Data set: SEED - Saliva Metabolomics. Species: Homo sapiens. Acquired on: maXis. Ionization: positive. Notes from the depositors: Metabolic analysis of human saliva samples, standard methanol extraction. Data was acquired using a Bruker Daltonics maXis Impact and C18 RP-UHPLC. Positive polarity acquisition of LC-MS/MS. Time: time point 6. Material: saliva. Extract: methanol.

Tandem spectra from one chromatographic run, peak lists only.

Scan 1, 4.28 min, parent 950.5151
Peak: 70.0661 / 46, Peak: 116.0718 / 35, Peak: 126.0572 / 33, Peak: 155.0836 / 32, Peak: 195.1147 / 42, Peak: 212.1073 / 33, Peak: 226.1221 / 42, Peak: 318.1508 / 48, Peak: 420.2278 / 35, Peak: 430.2505 / 40, Peak: 438.2396 / 75, Peak: 458.2479 / 59, Peak: 472.2263 / 32, Peak: 535.2952 / 69, Peak: 557.3131 / 37, Peak: 614.3386 / 36, Peak: 632.3495 / 44, Peak: 729.3992 / 100, Peak: 730.4052 / 39, Peak: 732.3807 / 31, Peak: 876.4688 / 35, Peak: 940.5246 / 45

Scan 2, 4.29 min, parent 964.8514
Peak: 126.0561 / 19, Peak: 167.1190 / 18, Peak: 195.1136 / 15, Peak: 279.1374 / 35, Peak: 302.1546 / 17, Peak: 323.1753 / 34, Peak: 331.1817 / 15, Peak: 346.6936 / 16, Peak: 376.1918 / 92, Peak: 377.1926 / 34, Peak: 430.2496 / 17, Peak: 458.2471 / 29, Peak: 473.2445 / 100, Peak: 474.2496 / 53, Peak: 504.2863 / 15, Peak: 570.2986 / 51, Peak: 571.2957 / 18, Peak: 664.8666 / 15, Peak: 667.3524 / 67, Peak: 668.3525 / 20, Peak: 861.4608 / 57, Peak: 862.4644 / 30

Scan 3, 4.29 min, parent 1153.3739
Peak: 70.0669 / 6, Peak: 167.1202 / 6, Peak: 195.1158 / 6, Peak: 279.1376 / 100, Peak: 280.1417 / 12, Peak: 544.2852 / 11, Peak: 641.3305 / 5, Peak: 818.1021 / 5, Peak: 818.4384 / 5, Peak: 835.4377 / 11, Peak: 850.4567 / 6, Peak: 875.4727 / 6, Peak: 875.9794 / 6, Peak: 885.4792 / 5, Peak: 885.9864 / 5, Peak: 934.0072 / 5, Peak: 934.5187 / 5, Peak: 982.5367 / 10, Peak: 983.0320 / 7, Peak: 1079.5852 / 10, Peak: 1080.0820 / 12, Peak: 1080.5870 / 10

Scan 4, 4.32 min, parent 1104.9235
Peak: 129.1059 / 19, Peak: 167.1193 / 13, Peak: 217.1409 / 34, Peak: 264.1783 / 12, Peak: 279.1364 / 35, Peak: 376.1900 / 75, Peak: 377.1947 / 16, Peak: 473.2450 / 100, Peak: 474.2485 / 28, Peak: 570.2978 / 54, Peak: 571.3022 / 15, Peak: 667.3533 / 54, Peak: 668.3608 / 18, Peak: 714.3807 / 12, Peak: 714.8873 / 13, Peak: 817.7697 / 16, Peak: 818.1008 / 18, Peak: 850.4573 / 18, Peak: 861.4613 / 73, Peak: 862.4576 / 30, Peak: 875.9719 / 13, Peak: 1104.9119 / 12

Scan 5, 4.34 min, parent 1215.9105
Peak: 136.0776 / 86, Peak: 183.1522 / 37, Peak: 211.1483 / 48, Peak: 226.1207 / 75, Peak: 227.1062 / 26, Peak: 265.1219 / 44, Peak: 267.1360 / 77, Peak: 292.1330 / 25, Peak: 355.1646 / 100, Peak: 356.1669 / 33, Peak: 374.2126 / 49, Peak: 389.1880 / 91, Peak: 430.2009 / 37, Peak: 517.2460 / 37, Peak: 565.3037 / 48, Peak: 614.2955 / 79, Peak: 615.3047 / 29, Peak: 645.3055 / 47, Peak: 728.3663 / 43, Peak: 1033.4595 / 51, Peak: 1034.4554 / 31, Peak: 1074.4991 / 56

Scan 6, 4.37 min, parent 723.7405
Peak: 70.0655 / 40, Peak: 120.0820 / 69, Peak: 126.0562 / 36, Peak: 155.0834 / 43, Peak: 195.1155 / 59, Peak: 212.1060 / 24, Peak: 226.1218 / 37, Peak: 323.1754 / 60, Peak: 389.2236 / 24, Peak: 438.2407 / 47, Peak: 535.2929 / 31, Peak: 573.7989 / 69, Peak: 574.3009 / 40, Peak: 614.3397 / 25, Peak: 662.3669 / 33, Peak: 664.8717 / 36, Peak: 678.8694 / 32, Peak: 700.3897 / 31, Peak: 700.8883 / 31, Peak: 714.3871 / 100, Peak: 714.8892 / 81, Peak: 715.3903 / 41

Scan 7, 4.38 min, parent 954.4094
Peak: 120.0823 / 56, Peak: 126.0572 / 38, Peak: 166.0881 / 34, Peak: 195.1161 / 40, Peak: 211.1469 / 47, Peak: 244.1348 / 38, Peak: 276.1385 / 37, Peak: 277.1231 / 30, Peak: 294.1485 / 41, Peak: 302.1523 / 32, Peak: 310.2156 / 40, Peak: 341.1859 / 100, Peak: 438.2400 / 71, Peak: 455.1821 / 44, Peak: 535.2947 / 63, Peak: 632.3452 / 79, Peak: 633.3503 / 35, Peak: 699.2557 / 35, Peak: 714.3867 / 32, Peak: 714.8877 / 34, Peak: 875.4722 / 52, Peak: 875.9686 / 43

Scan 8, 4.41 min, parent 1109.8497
Peak: 167.1210 / 17, Peak: 226.1210 / 25, Peak: 264.1741 / 19, Peak: 318.1483 / 15, Peak: 323.1762 / 21, Peak: 341.1862 / 17, Peak: 420.2264 / 25, Peak: 438.2396 / 65, Peak: 517.2786 / 23, Peak: 535.2941 / 82, Peak: 548.2958 / 21, Peak: 548.7924 / 23, Peak: 596.8189 / 28, Peak: 614.3380 / 51, Peak: 632.3450 / 33, Peak: 729.4014 / 100, Peak: 730.3975 / 37, Peak: 731.4028 / 15, Peak: 732.3822 / 24, Peak: 876.4652 / 22, Peak: 1095.5781 / 70, Peak: 1096.5710 / 27

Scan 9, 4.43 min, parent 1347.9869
Peak: 195.1146 / 14, Peak: 310.1793 / 14, Peak: 341.1889 / 13, Peak: 438.2411 / 37, Peak: 439.2419 / 12, Peak: 535.2947 / 49, Peak: 536.2973 / 15, Peak: 614.3400 / 18, Peak: 632.3468 / 31, Peak: 633.3491 / 15, Peak: 729.4005 / 100, Peak: 730.4055 / 50, Peak: 731.4073 / 15, Peak: 876.4745 / 11, Peak: 1015.5464 / 20, Peak: 1016.0454 / 30, Peak: 1016.5528 / 19, Peak: 1079.5939 / 15, Peak: 1080.0897 / 15, Peak: 1080.5935 / 13, Peak: 1306.7148 / 17, Peak: 1307.2147 / 12

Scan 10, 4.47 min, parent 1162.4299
Peak: 116.0717 / 22, Peak: 195.1154 / 20, Peak: 226.1215 / 23, Peak: 318.1490 / 18, Peak: 323.1756 / 17, Peak: 341.1870 / 17, Peak: 415.2304 / 20, Peak: 420.2302 / 19, Peak: 438.2394 / 63, Peak: 439.2423 / 19, Peak: 472.2245 / 17, Peak: 535.2934 / 69, Peak: 536.2955 / 23, Peak: 557.3147 / 22, Peak: 614.3362 / 39, Peak: 615.3381 / 16, Peak: 632.3483 / 52, Peak: 633.3497 / 18, Peak: 729.4003 / 100, Peak: 730.4030 / 43, Peak: 732.3791 / 20, Peak: 876.4707 / 31

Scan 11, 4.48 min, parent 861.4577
Peak: 120.0824 / 31, Peak: 155.0842 / 27, Peak: 195.1139 / 50, Peak: 217.1385 / 27, Peak: 279.1364 / 55, Peak: 302.1518 / 66, Peak: 323.1774 / 44, Peak: 331.1800 / 31, Peak: 376.1893 / 69, Peak: 377.1942 / 33, Peak: 400.2111 / 25, Peak: 473.2433 / 100, Peak: 533.3145 / 28, Peak: 570.2994 / 56, Peak: 571.3036 / 25, Peak: 575.3030 / 27, Peak: 667.3531 / 73, Peak: 668.3566 / 41, Peak: 696.3761 / 91, Peak: 697.3814 / 37, Peak: 764.4079 / 30, Peak: 861.4592 / 53

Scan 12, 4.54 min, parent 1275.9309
Peak: 195.1149 / 15, Peak: 302.1536 / 14, Peak: 438.2402 / 41, Peak: 535.2941 / 51, Peak: 536.2969 / 16, Peak: 614.3358 / 23, Peak: 632.3463 / 33, Peak: 696.3788 / 60, Peak: 697.3810 / 27, Peak: 729.3992 / 100, Peak: 730.4033 / 45, Peak: 860.4546 / 18, Peak: 860.9569 / 19, Peak: 1018.5456 / 24, Peak: 1024.5380 / 25, Peak: 1056.8990 / 14, Peak: 1114.6042 / 14, Peak: 1121.2649 / 25, Peak: 1121.6010 / 49, Peak: 1121.9352 / 54, Peak: 1122.2697 / 37, Peak: 1122.6036 / 26

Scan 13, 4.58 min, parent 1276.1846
Peak: 126.0561 / 14, Peak: 167.1194 / 14, Peak: 195.1147 / 22, Peak: 438.2392 / 40, Peak: 535.2927 / 54, Peak: 536.2949 / 16, Peak: 614.3353 / 21, Peak: 632.3465 / 36, Peak: 696.3778 / 57, Peak: 697.3808 / 25, Peak: 729.3985 / 100, Peak: 730.4035 / 41, Peak: 860.4541 / 13, Peak: 860.9564 / 18, Peak: 1018.5433 / 21, Peak: 1024.5364 / 24, Peak: 1056.8937 / 13, Peak: 1121.2665 / 22, Peak: 1121.6003 / 42, Peak: 1121.9338 / 42, Peak: 1122.2688 / 31, Peak: 1122.6031 / 18

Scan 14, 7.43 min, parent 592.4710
Peak: 86.0961 / 10, Peak: 104.1063 / 100, Peak: 105.1111 / 8, Peak: 124.9995 / 13, Peak: 184.0750 / 70, Peak: 334.2398 / 3, Peak: 592.4692 / 95

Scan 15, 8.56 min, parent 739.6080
Peak: 133.0856 / 7, Peak: 146.9830 / 9, Peak: 184.0741 / 77, Peak: 185.0795 / 8, Peak: 282.2805 / 27, Peak: 308.2935 / 14, Peak: 310.3108 / 7, Peak: 337.2801 / 9, Peak: 339.2941 / 9, Peak: 361.2732 / 10, Peak: 381.2988 / 100, Peak: 382.3034 / 21, Peak: 385.2361 / 7, Peak: 560.5008 / 22, Peak: 597.4910 / 28, Peak: 598.4913 / 15, Peak: 599.5025 / 40, Peak: 600.5178 / 19, Peak: 601.5173 / 7, Peak: 684.4936 / 20, Peak: 685.4934 / 7, Peak: 701.4493 / 11

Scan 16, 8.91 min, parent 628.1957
Peak: 73.0466 / 8, Peak: 149.0446 / 7, Peak: 223.0643 / 50, Peak: 224.0654 / 10, Peak: 225.0449 / 21, Peak: 267.0004 / 17, Peak: 281.0517 / 18, Peak: 282.0531 / 6, Peak: 285.0112 / 32, Peak: 286.0110 / 8, Peak: 299.0630 / 38, Peak: 300.0627 / 10, Peak: 301.0606 / 6, Peak: 341.0190 / 12, Peak: 355.0703 / 100, Peak: 356.0717 / 35, Peak: 357.0693 / 18, Peak: 359.0294 / 19, Peak: 360.0284 / 7, Peak: 371.1022 / 23, Peak: 372.1018 / 7, Peak: 429.0897 / 8

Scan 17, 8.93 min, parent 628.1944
Peak: 73.0466 / 12, Peak: 149.0445 / 11, Peak: 207.0342 / 12, Peak: 223.0643 / 63, Peak: 224.0650 / 12, Peak: 225.0439 / 28, Peak: 266.9994 / 22, Peak: 268.0012 / 6, Peak: 281.0528 / 24, Peak: 282.0519 / 8, Peak: 285.0106 / 43, Peak: 286.0108 / 10, Peak: 299.0633 / 47, Peak: 300.0634 / 12, Peak: 341.0194 / 14, Peak: 355.0712 / 100, Peak: 356.0720 / 34, Peak: 357.0688 / 22, Peak: 359.0298 / 19, Peak: 371.1016 / 20, Peak: 372.1012 / 7, Peak: 429.0898 / 8

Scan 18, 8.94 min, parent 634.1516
Peak: 73.0482 / 9, Peak: 137.0695 / 12, Peak: 181.0829 / 9, Peak: 184.0765 / 13, Peak: 223.0600 / 11, Peak: 225.0392 / 7, Peak: 250.2505 / 8, Peak: 266.2491 / 8, Peak: 282.0484 / 8, Peak: 283.0458 / 8, Peak: 284.0505 / 14, Peak: 288.0100 / 9, Peak: 289.0012 / 8, Peak: 299.0645 / 9, Peak: 301.0610 / 15, Peak: 343.0136 / 7, Peak: 355.0720 / 8, Peak: 356.0728 / 21, Peak: 357.0721 / 32, Peak: 358.0688 / 20, Peak: 361.0239 / 11, Peak: 634.1541 / 100

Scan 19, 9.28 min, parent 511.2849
Peak: 123.0377 / 5, Peak: 142.9387 / 100, Peak: 144.9342 / 8, Peak: 160.9472 / 7, Peak: 228.2360 / 4, Peak: 256.2653 / 17, Peak: 509.2672 / 5, Peak: 511.2847 / 5

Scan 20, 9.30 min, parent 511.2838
Peak: 142.9387 / 100, Peak: 144.9383 / 7, Peak: 160.9504 / 8, Peak: 256.2642 / 8, Peak: 283.2632 / 12, Peak: 285.2734 / 5

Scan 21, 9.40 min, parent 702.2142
Peak: 73.0469 / 9, Peak: 149.0447 / 9, Peak: 167.0557 / 9, Peak: 184.0741 / 53, Peak: 223.0639 / 49, Peak: 224.0650 / 9, Peak: 225.0445 / 19, Peak: 266.9998 / 17, Peak: 281.0522 / 27, Peak: 285.0103 / 33, Peak: 297.0833 / 10, Peak: 299.0635 / 41, Peak: 300.0645 / 12, Peak: 341.0184 / 23, Peak: 355.0706 / 100, Peak: 356.0717 / 40, Peak: 357.0688 / 24, Peak: 359.0288 / 41, Peak: 360.0299 / 12, Peak: 371.1020 / 24, Peak: 429.0885 / 21, Peak: 430.0900 / 10

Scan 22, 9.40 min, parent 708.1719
Peak: 164.0093 / 5, Peak: 184.0735 / 100, Peak: 185.0777 / 7, Peak: 223.0650 / 7, Peak: 225.0619 / 5, Peak: 285.0100 / 5, Peak: 299.0621 / 7, Peak: 300.0645 / 5, Peak: 301.0593 / 6, Peak: 355.0706 / 7, Peak: 356.0705 / 7, Peak: 357.0674 / 14, Peak: 358.0689 / 10, Peak: 359.0281 / 4, Peak: 359.0650 / 5, Peak: 361.0293 / 4, Peak: 373.1012 / 4, Peak: 430.0893 / 3, Peak: 431.0832 / 4, Peak: 563.5397 / 6, Peak: 564.5461 / 6, Peak: 708.1699 / 71

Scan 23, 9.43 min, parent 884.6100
Peak: 184.0750 / 1, Peak: 283.0193 / 1, Peak: 305.9818 / 3, Peak: 306.9847 / 1, Peak: 341.3070 / 1, Peak: 627.5366 / 1, Peak: 881.4824 / 1, Peak: 882.4977 / 1, Peak: 884.6080 / 100

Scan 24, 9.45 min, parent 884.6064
Peak: 117.0913 / 1, Peak: 133.0853 / 1, Peak: 146.9801 / 1, Peak: 184.0729 / 7, Peak: 185.0747 / 1, Peak: 262.2538 / 1, Peak: 283.0197 / 4, Peak: 305.9799 / 19, Peak: 306.9812 / 7, Peak: 307.9835 / 1, Peak: 326.0611 / 2, Peak: 341.3106 / 2, Peak: 342.3085 / 1, Peak: 577.5203 / 1, Peak: 578.5226 / 2, Peak: 603.5375 / 1, Peak: 627.5413 / 3, Peak: 628.5367 / 2, Peak: 880.4782 / 2, Peak: 881.4832 / 7, Peak: 882.4850 / 7, Peak: 884.6081 / 100

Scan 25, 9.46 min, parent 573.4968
Peak: 102.0681 / 2, Peak: 236.2342 / 3, Peak: 264.2689 / 3, Peak: 573.4965 / 100

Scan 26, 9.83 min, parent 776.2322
Peak: 149.0446 / 9, Peak: 184.0740 / 8, Peak: 223.0645 / 31, Peak: 225.0445 / 10, Peak: 267.0001 / 12, Peak: 281.0521 / 24, Peak: 285.0101 / 20, Peak: 297.0832 / 9, Peak: 299.0629 / 37, Peak: 300.0629 / 11, Peak: 301.0592 / 8, Peak: 341.0190 / 18, Peak: 355.0707 / 100, Peak: 356.0715 / 32, Peak: 357.0688 / 21, Peak: 359.0288 / 32, Peak: 360.0299 / 10, Peak: 371.1021 / 32, Peak: 372.1020 / 14, Peak: 429.0891 / 24, Peak: 430.0895 / 9, Peak: 445.1194 / 8

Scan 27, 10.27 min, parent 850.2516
Peak: 73.0465 / 6, Peak: 149.0454 / 8, Peak: 223.0636 / 20, Peak: 266.9989 / 7, Peak: 281.0517 / 19, Peak: 285.0096 / 19, Peak: 299.0622 / 33, Peak: 300.0620 / 10, Peak: 341.0185 / 16, Peak: 355.0706 / 100, Peak: 356.0712 / 30, Peak: 357.0684 / 22, Peak: 359.0292 / 28, Peak: 360.0280 / 10, Peak: 361.0268 / 7, Peak: 371.1013 / 34, Peak: 372.1033 / 16, Peak: 373.0992 / 7, Peak: 429.0884 / 26, Peak: 430.0906 / 9, Peak: 431.0902 / 6, Peak: 445.1174 / 8

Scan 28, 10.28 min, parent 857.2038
Peak: 184.0717 / 12, Peak: 283.0484 / 6, Peak: 298.0893 / 6, Peak: 300.0640 / 6, Peak: 301.0539 / 7, Peak: 355.0765 / 11, Peak: 356.0698 / 9, Peak: 357.0662 / 18, Peak: 358.0669 / 11, Peak: 359.0714 / 8, Peak: 361.0280 / 8, Peak: 362.0321 / 7, Peak: 371.1024 / 6, Peak: 373.1069 / 7, Peak: 431.0814 / 5, Peak: 688.6154 / 11, Peak: 718.4744 / 12, Peak: 719.4829 / 6, Peak: 789.4325 / 5, Peak: 794.5123 / 11, Peak: 855.2097 / 100, Peak: 857.2078 / 61

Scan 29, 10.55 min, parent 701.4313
Peak: 80.9483 / 3, Peak: 184.0733 / 3, Peak: 223.0618 / 6, Peak: 299.0680 / 3, Peak: 311.2603 / 7, Peak: 313.2668 / 2, Peak: 355.0719 / 10, Peak: 356.0720 / 3, Peak: 357.0739 / 2, Peak: 371.1023 / 3, Peak: 429.0885 / 3, Peak: 497.2806 / 2, Peak: 645.3683 / 100, Peak: 646.3723 / 46, Peak: 647.3320 / 2, Peak: 647.3804 / 10, Peak: 698.6433 / 2, Peak: 699.5905 / 2

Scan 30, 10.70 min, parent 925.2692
Peak: 223.0660 / 27, Peak: 226.0435 / 7, Peak: 267.0007 / 7, Peak: 281.0521 / 19, Peak: 285.0095 / 15, Peak: 297.0832 / 15, Peak: 299.0641 / 34, Peak: 341.0192 / 20, Peak: 355.0717 / 100, Peak: 356.0726 / 35, Peak: 357.0714 / 19, Peak: 359.0307 / 36, Peak: 360.0319 / 15, Peak: 361.0312 / 7, Peak: 371.0995 / 54, Peak: 372.1051 / 10, Peak: 373.1006 / 7, Peak: 429.0889 / 46, Peak: 430.0839 / 19, Peak: 431.0831 / 12, Peak: 445.1197 / 23, Peak: 503.1065 / 7
